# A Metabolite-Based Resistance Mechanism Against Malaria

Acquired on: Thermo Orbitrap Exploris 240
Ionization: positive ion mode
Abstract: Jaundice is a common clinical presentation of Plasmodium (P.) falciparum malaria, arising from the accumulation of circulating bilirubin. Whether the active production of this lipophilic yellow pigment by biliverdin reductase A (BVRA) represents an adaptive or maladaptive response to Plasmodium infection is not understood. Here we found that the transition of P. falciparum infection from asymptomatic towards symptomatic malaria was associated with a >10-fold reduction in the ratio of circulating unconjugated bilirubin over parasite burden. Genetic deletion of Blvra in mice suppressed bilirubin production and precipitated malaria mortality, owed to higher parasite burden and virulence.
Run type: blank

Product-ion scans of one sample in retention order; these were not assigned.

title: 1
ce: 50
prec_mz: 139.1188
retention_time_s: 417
masses: [139.123,92.110,121.040,86.663,41.212,74.253,52.196]
heights: [1.00,0.16,0.14,0.07,0.06,0.05,0.05]

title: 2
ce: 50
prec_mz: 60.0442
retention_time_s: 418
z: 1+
masses: [60.044,43.018,42.034,43.936]
heights: [1.00,0.35,0.02,0.01]

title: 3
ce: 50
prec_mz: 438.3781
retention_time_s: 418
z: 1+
masses: [72.631,104.252,159.614,53.209]
heights: [1.00,0.91,0.89,0.75]

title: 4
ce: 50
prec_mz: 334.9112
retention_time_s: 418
masses: [300.974,106.816,254.625,93.040,89.631,71.576,88.099,56.115]
heights: [1.00,0.97,0.89,0.85,0.82,0.78,0.75,0.72]

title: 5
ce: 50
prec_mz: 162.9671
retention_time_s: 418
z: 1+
masses: [76.937,45.564,150.375,84.049,45.599,46.798]
heights: [1.00,0.86,0.82,0.76,0.75,0.74]

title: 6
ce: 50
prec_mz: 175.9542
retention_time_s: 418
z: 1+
masses: [58.652,50.258,75.838,97.800,143.080,62.812,51.908,40.320,40.034,42.100,40.445]
heights: [1.00,0.99,0.95,0.95,0.93,0.92,0.85,0.85,0.83,0.82,0.80]

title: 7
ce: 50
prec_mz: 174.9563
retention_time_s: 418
masses: [141.384,45.740,68.823,138.277,133.372,112.160,46.087,112.120,58.770]
heights: [1.00,0.94,0.90,0.89,0.84,0.84,0.83,0.81,0.79]

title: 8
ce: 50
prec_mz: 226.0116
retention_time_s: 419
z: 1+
masses: [78.111,216.096,61.094,190.368,61.742]
heights: [1.00,0.80,0.77,0.77,0.75]

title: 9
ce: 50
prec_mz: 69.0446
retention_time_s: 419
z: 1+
masses: [69.045,60.844,43.759]
heights: [1.00,0.12,0.11]

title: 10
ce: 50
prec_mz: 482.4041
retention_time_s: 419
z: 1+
masses: [89.060,96.327,79.356,98.424,197.744]
heights: [1.00,0.72,0.63,0.58,0.58]

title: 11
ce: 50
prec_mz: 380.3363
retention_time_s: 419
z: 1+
masses: [95.098,72.511,107.042,80.702]
heights: [1.00,0.95,0.92,0.92]

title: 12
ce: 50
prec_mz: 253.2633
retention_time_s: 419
masses: [253.264,57.678,135.455,70.170,164.049]
heights: [1.00,0.46,0.36,0.34,0.32]

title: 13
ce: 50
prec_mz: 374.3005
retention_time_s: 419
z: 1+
masses: [80.087,93.031,96.023,104.966]
heights: [1.00,1.00,0.93,0.89]

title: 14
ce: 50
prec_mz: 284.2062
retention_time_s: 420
masses: [80.699,73.540,109.643,81.640,82.424]
heights: [1.00,0.95,0.92,0.89,0.89]

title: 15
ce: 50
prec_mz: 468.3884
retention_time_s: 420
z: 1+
masses: [68.987,369.835,82.400,99.105,90.682,89.239,100.737,163.730]
heights: [1.00,0.83,0.81,0.81,0.81,0.79,0.75,0.73]

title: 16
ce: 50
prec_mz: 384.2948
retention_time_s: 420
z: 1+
masses: [241.794,93.962,142.396,200.344,77.224,64.330,127.832,76.508]
heights: [1.00,1.00,0.94,0.92,0.89,0.88,0.87,0.83]

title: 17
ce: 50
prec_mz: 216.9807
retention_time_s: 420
masses: [68.335,121.054,84.031,137.233]
heights: [1.00,0.99,0.99,0.96]

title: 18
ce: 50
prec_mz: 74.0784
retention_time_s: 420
masses: [46.065,56.049,57.033,57.070]
heights: [1.00,0.08,0.05,0.05]

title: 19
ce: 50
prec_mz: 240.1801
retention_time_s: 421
masses: [84.214,50.362,51.358,54.682,79.858]
heights: [1.00,0.88,0.87,0.86,0.85]

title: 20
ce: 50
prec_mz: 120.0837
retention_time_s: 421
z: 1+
masses: [73.075,74.078,120.083,58.065,47.013]
heights: [1.00,0.97,0.37,0.18,0.18]

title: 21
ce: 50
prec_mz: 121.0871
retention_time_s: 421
masses: [74.078,121.087]
heights: [1.00,0.38]

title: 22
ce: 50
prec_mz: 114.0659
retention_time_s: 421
masses: [44.049,114.066,72.081,62.074,90.006]
heights: [1.00,0.91,0.33,0.16,0.15]

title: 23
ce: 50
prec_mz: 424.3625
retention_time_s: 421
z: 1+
masses: [89.059,116.280,56.999,90.056,115.445,56.248,71.799,114.762,154.747]
heights: [1.00,0.72,0.68,0.63,0.62,0.61,0.61,0.60,0.58]

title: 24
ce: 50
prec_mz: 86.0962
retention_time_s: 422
masses: [86.097,79.956]
heights: [1.00,0.31]

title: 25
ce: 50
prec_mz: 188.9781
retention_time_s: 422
masses: [103.716,51.116,132.877,165.706,161.835,80.376,79.668,45.909,141.246,76.116,85.770,43.860]
heights: [1.00,0.88,0.86,0.85,0.84,0.79,0.78,0.78,0.76,0.74,0.72,0.71]

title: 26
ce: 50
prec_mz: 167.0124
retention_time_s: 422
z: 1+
masses: [84.960,72.000,40.013]
heights: [1.00,0.69,0.66]

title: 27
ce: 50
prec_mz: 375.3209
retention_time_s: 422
masses: [349.265,167.066,97.681,77.331,55.225]
heights: [1.00,0.91,0.91,0.84,0.80]

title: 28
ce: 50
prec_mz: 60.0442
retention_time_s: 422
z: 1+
masses: [60.044,43.018,42.034,40.038]
heights: [1.00,0.39,0.03,0.01]

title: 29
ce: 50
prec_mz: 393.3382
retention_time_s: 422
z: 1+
masses: [322.253,383.377,383.447,94.833]
heights: [1.00,0.18,0.14,0.14]

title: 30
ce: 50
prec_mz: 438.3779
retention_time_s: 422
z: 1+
masses: [61.572,252.966,285.642,112.515,92.235,51.065]
heights: [1.00,0.82,0.82,0.82,0.80,0.72]

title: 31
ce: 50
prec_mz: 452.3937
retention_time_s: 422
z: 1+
masses: [325.032,255.368,65.366,141.463,397.352,52.005]
heights: [1.00,0.81,0.78,0.77,0.75,0.74]

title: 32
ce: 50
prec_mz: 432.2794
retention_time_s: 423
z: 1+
masses: [157.003,299.359,293.015,73.700,77.275,83.376,66.413]
heights: [1.00,0.97,0.97,0.95,0.94,0.86,0.84]

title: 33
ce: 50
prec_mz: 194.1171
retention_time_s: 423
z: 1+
masses: [135.044,194.117,58.065,107.049]
heights: [1.00,0.45,0.26,0.19]

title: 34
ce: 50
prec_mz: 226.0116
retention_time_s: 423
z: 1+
masses: [187.873,221.827]
heights: [1.00,0.89]

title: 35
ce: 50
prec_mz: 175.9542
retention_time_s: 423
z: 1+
masses: [72.209,66.437,152.636,44.887]
heights: [1.00,1.00,0.90,0.89]

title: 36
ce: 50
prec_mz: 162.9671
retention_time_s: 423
masses: [98.925,161.302,40.380]
heights: [1.00,0.86,0.85]

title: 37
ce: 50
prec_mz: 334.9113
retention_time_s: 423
masses: [94.419,61.855,50.653,223.554,65.898,74.011,66.263,89.315,70.307]
heights: [1.00,0.86,0.84,0.82,0.81,0.81,0.79,0.76,0.75]

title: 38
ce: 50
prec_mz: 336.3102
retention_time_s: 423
masses: [108.196,51.999,61.035,188.216]
heights: [1.00,0.99,0.98,0.94]

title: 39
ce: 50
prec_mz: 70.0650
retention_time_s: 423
masses: [70.065,60.613]
heights: [1.00,0.20]

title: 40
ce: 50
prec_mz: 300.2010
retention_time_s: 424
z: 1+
masses: [62.141,101.160,50.481,132.539,52.297]
heights: [1.00,0.89,0.87,0.81,0.81]

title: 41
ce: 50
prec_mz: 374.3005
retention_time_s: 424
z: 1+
masses: [222.024,74.410,86.228,305.676,75.533,80.047]
heights: [1.00,0.91,0.89,0.83,0.82,0.79]

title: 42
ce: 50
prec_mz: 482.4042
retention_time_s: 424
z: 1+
masses: [89.059,133.086,290.154,471.713,88.033]
heights: [1.00,0.94,0.78,0.76,0.65]

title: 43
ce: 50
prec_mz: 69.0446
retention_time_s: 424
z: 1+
masses: [69.045,50.061]
heights: [1.00,0.11]

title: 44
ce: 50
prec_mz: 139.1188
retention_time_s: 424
masses: [92.110,121.039,111.092,42.034,98.097,70.065,115.085,72.886,52.912,48.018]
heights: [1.00,0.36,0.35,0.34,0.33,0.32,0.30,0.30,0.27,0.25]

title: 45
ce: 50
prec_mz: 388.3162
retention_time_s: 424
masses: [120.761,153.486,67.720,79.715,281.071,219.523,172.248]
heights: [1.00,0.89,0.87,0.85,0.85,0.83,0.81]

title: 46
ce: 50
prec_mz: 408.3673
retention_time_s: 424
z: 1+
masses: [58.060,149.516,259.839,69.622,347.587]
heights: [1.00,1.00,0.98,0.96,0.94]

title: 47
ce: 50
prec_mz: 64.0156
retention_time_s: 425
masses: [47.039]
heights: [1.00]

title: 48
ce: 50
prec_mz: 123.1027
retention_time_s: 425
masses: [76.094,74.079,80.050,120.010]
heights: [1.00,0.44,0.34,0.17]

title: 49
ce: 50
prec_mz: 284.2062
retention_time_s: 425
masses: [271.429,54.710,184.526,228.266,89.142]
heights: [1.00,0.98,0.95,0.95,0.90]

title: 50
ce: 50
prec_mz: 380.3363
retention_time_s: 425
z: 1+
masses: [164.324,91.872,51.292]
heights: [1.00,0.97,0.92]

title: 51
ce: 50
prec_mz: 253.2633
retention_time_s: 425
masses: [253.264,147.978,127.861,170.119,57.890]
heights: [1.00,0.39,0.36,0.33,0.30]

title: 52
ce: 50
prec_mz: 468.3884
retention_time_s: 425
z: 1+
masses: [465.015,81.726,173.581,157.419,69.130,157.919,57.499]
heights: [1.00,0.86,0.83,0.82,0.78,0.76,0.75]

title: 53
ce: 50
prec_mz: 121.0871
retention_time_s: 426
masses: [74.078,121.087]
heights: [1.00,0.33]

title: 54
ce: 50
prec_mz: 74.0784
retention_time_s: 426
masses: [74.078,46.065]
heights: [1.00,0.64]

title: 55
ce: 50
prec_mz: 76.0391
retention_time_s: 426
masses: [76.039,44.119]
heights: [1.00,0.86]

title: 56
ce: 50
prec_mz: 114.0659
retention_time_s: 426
masses: [114.066,44.049,72.081,86.060]
heights: [1.00,0.95,0.55,0.19]

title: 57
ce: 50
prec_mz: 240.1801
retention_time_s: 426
masses: [223.865,70.417,71.820,95.540,62.649]
heights: [1.00,0.88,0.84,0.76,0.74]

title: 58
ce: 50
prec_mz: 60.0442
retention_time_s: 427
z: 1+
masses: [60.044,43.018,42.034]
heights: [1.00,0.36,0.02]

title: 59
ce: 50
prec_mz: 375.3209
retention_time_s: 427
masses: [101.035,56.892,137.148]
heights: [1.00,0.94,0.94]

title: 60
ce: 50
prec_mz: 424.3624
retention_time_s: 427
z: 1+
masses: [398.957,90.690,154.517,79.534,57.155,188.620,180.462,51.836]
heights: [1.00,0.93,0.86,0.85,0.83,0.81,0.80,0.76]
